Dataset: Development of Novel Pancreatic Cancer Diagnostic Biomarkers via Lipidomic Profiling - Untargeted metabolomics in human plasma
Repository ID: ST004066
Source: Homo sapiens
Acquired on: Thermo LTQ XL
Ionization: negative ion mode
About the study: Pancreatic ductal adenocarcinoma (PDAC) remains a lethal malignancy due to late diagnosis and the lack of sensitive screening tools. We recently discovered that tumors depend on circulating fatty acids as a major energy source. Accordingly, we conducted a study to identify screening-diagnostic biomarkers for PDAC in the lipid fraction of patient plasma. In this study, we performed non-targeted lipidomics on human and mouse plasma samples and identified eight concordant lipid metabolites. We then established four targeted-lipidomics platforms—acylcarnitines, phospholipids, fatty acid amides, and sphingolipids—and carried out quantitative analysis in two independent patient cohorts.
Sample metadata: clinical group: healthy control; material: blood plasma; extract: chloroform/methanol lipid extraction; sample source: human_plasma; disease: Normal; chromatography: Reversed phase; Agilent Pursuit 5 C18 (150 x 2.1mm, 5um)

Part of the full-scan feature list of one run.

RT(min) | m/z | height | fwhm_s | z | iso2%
0.21 | 89.024 | 5.5e4 | 15 | - | -
0.46 | 162.982 | 4.9e4 | 3 | - | -
0.63 | 170.944 | 6.4e4 | 53 | - | -
0.80 | 89.024 | 5.5e4 | 13 | - | -
0.84 | 91.004 | 1.8e5 | 9 | - | -
1.05 | 197.807 | 2.7e5 | 3 | - | -
1.05 | 154.898 | 2.2e5 | 3 | - | -
1.06 | 162.839 | 5.7e5 | 3 | - | -
1.09 | 94.925 | 1.1e6 | 9 | - | -
1.09 | 152.883 | 1.1e6 | 5 | - | -
1.09 | 150.886 | 1.1e6 | 6 | - | -
1.09 | 268.800 | 9.9e5 | 4 | - | -
1.09 | 210.842 | 7.0e5 | 5 | - | -
1.09 | 266.803 | 6.3e5 | 3 | - | -
1.09 | 270.797 | 6.2e5 | 3 | - | -
1.09 | 208.845 | 5.2e5 | 5 | - | -
1.09 | 154.880 | 3.6e5 | 2 | - | -
1.09 | 212.839 | 3.2e5 | 2 | - | -
1.10 | 215.032 | 3.3e6 | 11 | - | -
1.10 | 217.029 | 1.1e6 | 11 | - | -
1.10 | 187.006 | 5.2e5 | 9 | - | -
1.11 | 160.915 | 3.8e5 | 9 | - | -
1.11 | 218.873 | 3.2e5 | 8 | - | -
1.11 | 220.870 | 3.0e5 | 8 | - | -
1.11 | 278.829 | 2.7e5 | 5 | - | -
1.11 | 162.912 | 2.6e5 | 7 | - | -
1.12 | 92.928 | 1.0e6 | 9 | - | -
1.19 | 179.056 | 2.1e6 | 11 | - | -
1.19 | 225.061 | 1.8e6 | 11 | - | -
1.19 | 102.957 | 1.6e6 | 11 | - | -
1.19 | 104.954 | 5.6e5 | 11 | - | -
1.19 | 209.066 | 4.3e5 | 10 | - | -
1.19 | 228.902 | 3.6e5 | 10 | - | -
1.19 | 269.087 | 3.5e5 | 13 | - | -
1.19 | 89.024 | 3.1e5 | 13 | - | -
1.20 | 230.899 | 2.3e5 | 7 | - | -
1.23 | 170.944 | 4.0e5 | 11 | - | -
1.24 | 112.985 | 2.9e6 | 7 | - | -
1.24 | 180.972 | 5.2e5 | 6 | - | -
1.24 | 238.931 | 5.0e5 | 6 | - | -
1.24 | 248.959 | 4.1e5 | 4 | - | -
1.24 | 306.918 | 2.4e5 | 3 | - | -
1.25 | 157.011 | 2.4e5 | 6 | - | -
1.30 | 146.983 | 2.3e5 | 3 | - | -
1.30 | 420.248 | 1.8e5 | 3 | - | -
1.30 | 160.915 | 1.5e5 | 4 | - | -
1.31 | 218.873 | 1.3e5 | 2 | - | -
1.33 | 167.021 | 3.2e5 | 7 | - | -
1.33 | 212.978 | 1.3e5 | 4 | - | -
1.34 | 152.883 | 3.2e5 | 21 | - | -
1.35 | 150.886 | 3.4e5 | 21 | - | -
1.35 | 268.800 | 2.6e5 | 21 | - | -
1.35 | 210.842 | 2.1e5 | 22 | - | -
1.35 | 208.845 | 1.7e5 | 15 | - | -
1.35 | 266.803 | 1.6e5 | 11 | - | -
1.35 | 270.797 | 1.5e5 | 11 | - | -
1.38 | 367.157 | 4.5e5 | 3 | - | -
1.39 | 129.055 | 3.8e5 | 5 | - | -
1.46 | 405.117 | 3.3e5 | 6 | - | -
1.51 | 245.081 | 1.5e5 | 4 | - | -
1.78 | 410.220 | 2.5e6 | 16 | 1 | 32
1.78 | 420.249 | 2.3e6 | 9 | 1 | -
1.78 | 374.243 | 3.1e5 | 9 | - | -
1.84 | 239.092 | 1.3e5 | 3 | - | -
1.86 | 160.842 | 1.3e6 | 37 | - | -
1.86 | 162.839 | 1.2e6 | 37 | - | -
1.86 | 197.807 | 5.7e5 | 36 | - | -
1.86 | 195.810 | 4.5e5 | 36 | - | -
1.86 | 164.836 | 4.0e5 | 36 | - | -
1.86 | 199.804 | 2.8e5 | 36 | - | -
1.87 | 229.086 | 2.3e5 | 6 | - | -
1.90 | 102.957 | 5.7e5 | 74 | - | -
1.90 | 104.954 | 1.9e5 | 74 | - | -
1.90 | 343.993 | 1.4e5 | 76 | - | -
1.96 | 150.886 | 1.5e5 | 22 | - | -
1.97 | 152.883 | 1.6e5 | 24 | - | -
2.01 | 233.860 | 6.9e4 | 4 | - | -
2.08 | 329.151 | 2.5e5 | 9 | - | -
2.09 | 293.174 | 7.5e5 | 8 | 1 | -
2.09 | 191.107 | 2.2e5 | 7 | - | -
2.09 | 351.133 | 1.1e5 | 5 | - | -
2.14 | 255.821 | 1.0e5 | 17 | - | -
2.16 | 257.818 | 1.0e5 | 17 | - | -
2.17 | 219.844 | 1.2e5 | 17 | - | -
2.17 | 221.842 | 7.1e4 | 5 | - | -
2.23 | 212.978 | 2.5e5 | 112 | - | -
2.24 | 390.238 | 1.6e5 | 7 | - | -
2.24 | 426.215 | 9.9e4 | 6 | - | -
2.28 | 168.989 | 1.6e5 | 125 | - | -
2.28 | 164.927 | 1.3e5 | 36 | - | -
2.28 | 228.902 | 1.1e5 | 51 | - | -
2.33 | 218.873 | 5.0e4 | 6 | - | -
2.34 | 220.870 | 5.0e4 | 6 | - | -
2.38 | 187.006 | 7.4e4 | 50 | - | -
2.49 | 267.123 | 1.7e5 | 7 | - | -
2.49 | 230.899 | 6.4e4 | 37 | - | -
2.49 | 154.974 | 6.1e4 | 46 | - | -
2.49 | 162.982 | 5.1e4 | 13 | - | -
2.54 | 448.305 | 5.5e4 | 4 | - | -
2.67 | 265.147 | 1.3e5 | 8 | - | -
